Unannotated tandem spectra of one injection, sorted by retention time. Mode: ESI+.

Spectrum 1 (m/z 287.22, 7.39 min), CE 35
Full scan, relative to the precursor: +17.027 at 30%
136.0979/67
174.1004/28
193.1359/37
202.0510/66
205.8476/37
229.2610/100
234.9639/22
245.8985/82
269.0601/77
269.7448/52

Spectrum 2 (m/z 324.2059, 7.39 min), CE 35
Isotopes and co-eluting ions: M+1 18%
212.8763/2
268.2206/27
269.2675/100
307.1696/2

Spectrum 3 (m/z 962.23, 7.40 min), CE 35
477.4789/100
621.1134/61

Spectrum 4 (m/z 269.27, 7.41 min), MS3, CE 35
185.0709/2
212.0476/27
213.1446/100
253.2267/10

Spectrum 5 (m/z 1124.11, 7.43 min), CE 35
600.0060/100

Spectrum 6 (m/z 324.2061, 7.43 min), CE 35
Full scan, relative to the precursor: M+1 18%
268.1824/27
269.2375/100

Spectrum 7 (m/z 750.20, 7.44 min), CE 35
300.2609/41
352.6746/100

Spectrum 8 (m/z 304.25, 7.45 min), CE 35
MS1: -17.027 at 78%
220.0316/59
247.2617/52
286.3524/74
287.0311/100

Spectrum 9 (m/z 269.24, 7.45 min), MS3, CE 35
212.1652/38
213.0463/100
252.9465/7
256.0201/22

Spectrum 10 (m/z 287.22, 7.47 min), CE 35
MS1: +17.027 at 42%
104.9521/5
111.0519/6
160.9631/10
173.9854/4
174.9470/7
185.1687/5
199.0974/28
201.1194/100
202.1349/84
217.2319/5
223.2325/7
225.0151/29
231.1918/16
241.2142/8
243.1278/4
246.0160/12
252.0575/6
257.1751/9

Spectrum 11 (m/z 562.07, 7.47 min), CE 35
456.4207/68
459.8230/24
474.4237/34
515.9172/42
521.2732/15
530.6409/31
544.1660/100

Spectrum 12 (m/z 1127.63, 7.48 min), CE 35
627.7869/36
683.3188/60
891.6416/44
1095.8137/100

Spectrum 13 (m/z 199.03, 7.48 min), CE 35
82.9145/35
84.0470/9
84.8713/8
85.8744/16
92.9049/14
96.9632/34
99.9078/9
101.0320/13
107.0862/22
114.0772/26
120.9928/23
125.0788/10
136.0500/11
139.0819/14
154.8548/20
157.9005/100
163.0342/22
181.1726/32

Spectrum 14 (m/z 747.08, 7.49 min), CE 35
318.4334/19
688.8141/100
701.2512/9

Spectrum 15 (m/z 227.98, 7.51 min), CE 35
186.9372/100
210.0151/7

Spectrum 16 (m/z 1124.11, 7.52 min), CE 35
419.7404/21
699.4708/100
1061.0393/47

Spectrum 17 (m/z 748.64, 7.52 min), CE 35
462.4236/22
602.3573/100
655.7537/39
702.7859/29
704.3115/95

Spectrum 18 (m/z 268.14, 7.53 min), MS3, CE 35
123.2668/3
149.0543/3
212.1721/100
252.2555/5

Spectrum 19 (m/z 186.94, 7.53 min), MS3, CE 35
96.6167/13
99.7088/8
114.8130/18
124.9604/100
142.8817/9
145.7815/30
163.9005/32

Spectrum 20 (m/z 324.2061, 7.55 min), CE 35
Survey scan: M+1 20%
212.1542/3
268.2384/100

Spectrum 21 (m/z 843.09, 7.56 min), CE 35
585.2977/78
660.9044/29
712.1738/24
814.4200/9
824.9283/77
828.6057/100

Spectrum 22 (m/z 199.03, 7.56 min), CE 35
73.0466/16
80.8737/3
82.9892/34
86.1225/8
97.9069/4
100.1248/15
114.0597/8
115.0936/21
117.1342/5
154.9620/24
156.0293/5
157.1688/19
157.9492/100
163.0132/10
166.8938/11

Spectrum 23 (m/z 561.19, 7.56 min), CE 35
330.3235/51
501.9830/87
512.4619/100
520.2733/46
542.5753/17
548.7114/99

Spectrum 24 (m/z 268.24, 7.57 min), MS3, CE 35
212.1470/100
252.1439/4

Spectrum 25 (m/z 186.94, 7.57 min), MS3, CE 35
96.8864/9
114.9083/20
124.8336/30
140.9213/2
142.9121/27
145.8608/100
163.7525/6

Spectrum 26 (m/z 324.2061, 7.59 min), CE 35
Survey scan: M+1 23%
212.1691/2
268.2090/100

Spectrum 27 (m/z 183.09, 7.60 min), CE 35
128.8970/9
141.9055/100
146.8371/27
159.8514/3
164.9646/52

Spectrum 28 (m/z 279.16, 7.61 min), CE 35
101.0804/2
148.9783/20
167.0639/18
195.0387/2
205.0128/100
206.7747/4
232.8545/14
260.9778/8

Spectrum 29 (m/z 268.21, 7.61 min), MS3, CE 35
212.0180/100
252.1257/7

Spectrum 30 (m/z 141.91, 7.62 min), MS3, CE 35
97.8540/100
113.9107/8

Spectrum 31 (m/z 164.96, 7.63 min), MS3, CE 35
80.9482/3
111.0337/7
128.9855/42
137.0128/4
146.8669/100

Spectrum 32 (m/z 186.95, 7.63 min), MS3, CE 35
96.9677/6
114.8641/51
124.8693/42
135.9457/3
142.8945/36
145.9448/100
163.9394/8

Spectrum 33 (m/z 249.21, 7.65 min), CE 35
114.8483/39
116.8507/11
172.9281/100
175.0275/13
190.8560/3
193.1474/3
203.1602/4
206.9477/3
207.8973/2
221.1152/5
230.9926/18
237.2912/2

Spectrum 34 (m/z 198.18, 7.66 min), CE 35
66.9658/15
68.8913/27
80.9432/40
82.8989/38
93.0296/30
95.0787/13
96.9261/80
100.0346/7
107.1299/27
111.0953/17
114.0277/46
121.1527/52
128.0765/29
135.0752/10
141.1078/8
156.8401/100
170.0732/15
180.0804/44

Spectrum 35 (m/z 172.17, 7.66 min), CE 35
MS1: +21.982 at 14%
126.0259/5
127.1171/2
130.9160/100
154.1184/6

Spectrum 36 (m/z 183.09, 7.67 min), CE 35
128.9760/14
138.9306/2
141.9364/100
146.9226/46
164.8708/96

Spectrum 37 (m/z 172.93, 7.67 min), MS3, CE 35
59.0857/28
114.7158/100
116.9127/99

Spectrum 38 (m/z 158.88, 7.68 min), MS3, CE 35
96.9339/100
114.8745/21
131.0235/13

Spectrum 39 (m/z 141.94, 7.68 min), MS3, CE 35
97.8724/100
113.8735/4

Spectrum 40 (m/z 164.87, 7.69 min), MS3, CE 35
68.9204/2
82.7890/9
100.8451/4
110.9888/10
118.9946/4
128.8387/46
137.0157/12
147.0105/100

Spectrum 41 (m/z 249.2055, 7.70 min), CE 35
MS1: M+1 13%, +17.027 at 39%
116.8576/10
172.8861/100
175.0700/9
203.1598/6
204.8015/3
231.1377/16

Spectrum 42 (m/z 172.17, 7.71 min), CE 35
97.9505/4
109.9212/4
112.0082/4
113.0566/16
114.0772/13
126.1578/23
131.8309/2
148.8467/16
151.9234/7
154.0351/100
154.9800/20

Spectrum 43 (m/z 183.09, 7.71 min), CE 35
128.9757/6
141.8539/100
146.8189/41
164.9727/75

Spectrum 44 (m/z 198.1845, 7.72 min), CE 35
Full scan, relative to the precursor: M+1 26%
81.0834/44
83.0205/98
86.0293/18
92.9284/63
96.9499/100
107.0131/27
111.0184/23
114.0662/30
121.0982/27
125.0397/22
128.0775/82
134.9395/33
141.9276/16
152.0880/28
156.9917/95
163.0035/18
170.0727/25
179.9363/91

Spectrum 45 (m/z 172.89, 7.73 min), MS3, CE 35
59.3083/9
91.1514/3
115.1185/15
116.7433/100

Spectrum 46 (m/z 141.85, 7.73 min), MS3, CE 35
97.8603/100
113.8851/5

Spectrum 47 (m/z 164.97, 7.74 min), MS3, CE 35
86.7973/4
109.0434/4
128.9236/26
146.9388/100

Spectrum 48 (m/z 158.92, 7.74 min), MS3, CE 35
96.8505/65
114.8596/31
117.3811/12
118.3210/100

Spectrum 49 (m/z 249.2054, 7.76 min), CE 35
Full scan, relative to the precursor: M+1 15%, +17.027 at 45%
100.8893/7
114.9013/22
116.8569/14
134.8915/3
158.9412/2
173.0078/100
174.8305/12
191.0031/2
203.0515/6
207.8249/3
221.1276/6
230.8123/11

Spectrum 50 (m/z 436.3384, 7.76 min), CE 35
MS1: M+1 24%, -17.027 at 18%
166.9289/4
258.0768/3
260.2909/3
261.1289/3
390.4808/16
391.1359/100
394.8768/2
412.4008/3

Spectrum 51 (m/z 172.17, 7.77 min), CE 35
112.9432/14
125.9277/7
130.8721/100
154.1318/3
163.0058/13

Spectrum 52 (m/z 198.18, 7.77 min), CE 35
66.9311/50
82.9978/17
94.9319/28
96.9870/63
99.9602/42
109.0034/37
113.9430/24
120.9483/19
122.8911/15
139.0727/47
142.1206/15
156.8889/50
180.1574/100

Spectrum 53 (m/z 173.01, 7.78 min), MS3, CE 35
114.7907/100
116.7527/95

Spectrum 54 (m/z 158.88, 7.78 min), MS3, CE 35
96.9000/100
107.9293/3
112.8431/3
114.9269/39
117.0090/4
117.9375/7
128.7167/6

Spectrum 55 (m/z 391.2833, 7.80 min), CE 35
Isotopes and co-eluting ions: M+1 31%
149.0647/28
149.8743/29
167.8249/3
196.0238/8
216.8284/2
260.2322/3
261.0860/9
261.9187/9
278.8608/28
279.9516/100
337.3350/2
373.8451/6
375.2755/2
383.0876/13

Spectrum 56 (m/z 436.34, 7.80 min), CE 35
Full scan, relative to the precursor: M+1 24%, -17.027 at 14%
391.1381/100
394.9059/3
409.8774/4
423.8317/5

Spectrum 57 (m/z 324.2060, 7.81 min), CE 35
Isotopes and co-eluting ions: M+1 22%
213.2256/2
251.1323/2
268.1670/30
269.1988/100
307.2642/3

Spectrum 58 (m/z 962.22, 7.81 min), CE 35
668.3008/100
820.7153/32
920.5517/13
942.7875/43

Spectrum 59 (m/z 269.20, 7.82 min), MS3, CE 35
78.6914/2
212.0545/29
213.1109/100
253.0962/21
267.3945/2

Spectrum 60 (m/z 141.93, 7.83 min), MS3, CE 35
95.2876/2
97.8749/100

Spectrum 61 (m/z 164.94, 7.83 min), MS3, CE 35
111.1137/8
116.9275/2
119.1717/3
128.9319/34
146.9220/100
151.8596/4

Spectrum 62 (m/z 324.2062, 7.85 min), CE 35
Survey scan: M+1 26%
268.1274/32
269.1631/100
307.2116/2

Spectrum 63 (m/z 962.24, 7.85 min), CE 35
369.1389/100
874.4081/57
918.4310/49
933.5197/12

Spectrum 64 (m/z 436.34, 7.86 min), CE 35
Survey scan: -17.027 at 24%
256.0930/2
295.8773/2
377.2368/2
391.0475/100
418.4513/3

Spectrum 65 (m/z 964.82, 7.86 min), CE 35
348.4927/66
839.6967/100
913.9398/33

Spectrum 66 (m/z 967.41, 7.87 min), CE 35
739.3461/81
855.0848/100

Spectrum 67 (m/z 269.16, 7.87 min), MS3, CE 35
212.0865/33
213.0507/100
253.0668/10

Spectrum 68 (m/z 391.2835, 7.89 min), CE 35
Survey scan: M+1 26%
149.0156/100
149.9917/21
167.1182/30
168.0228/5
278.8526/8
280.1250/86
312.9637/6
339.8571/36
347.2496/12
350.9876/11
351.9285/7
356.0095/9
357.1039/3
373.7531/13
383.0594/25

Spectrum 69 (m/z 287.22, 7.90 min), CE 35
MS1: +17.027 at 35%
126.8391/16
183.2145/7
189.0712/25
199.0603/54
201.0357/38
202.0287/100
224.8905/18
226.9440/20
243.1140/14
245.9581/52
250.8984/9
268.9983/39
274.9968/38

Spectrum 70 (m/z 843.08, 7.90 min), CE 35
769.6303/100
792.7027/56
801.9515/68

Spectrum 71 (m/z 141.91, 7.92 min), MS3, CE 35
97.9247/100
113.9738/6

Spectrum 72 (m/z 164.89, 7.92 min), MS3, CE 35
60.7120/24
146.9694/100

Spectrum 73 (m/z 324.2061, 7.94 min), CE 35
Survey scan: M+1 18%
212.1648/4
268.1485/100

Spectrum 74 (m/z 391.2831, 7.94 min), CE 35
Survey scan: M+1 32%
149.0710/57
150.1553/23
167.9435/71
261.2845/16
261.9761/21
280.0257/100
302.9177/4
326.2907/22
332.9271/19
336.3159/15
346.2773/10
346.9620/16
351.0187/7
356.9591/13
374.1804/21

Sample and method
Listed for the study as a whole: food metagenome, blank sample
Acquired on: LTQ-FT (Thermo Fisher Scientific)
Sample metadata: organism: food metagenome; food: Pork sausage Vienna
Study: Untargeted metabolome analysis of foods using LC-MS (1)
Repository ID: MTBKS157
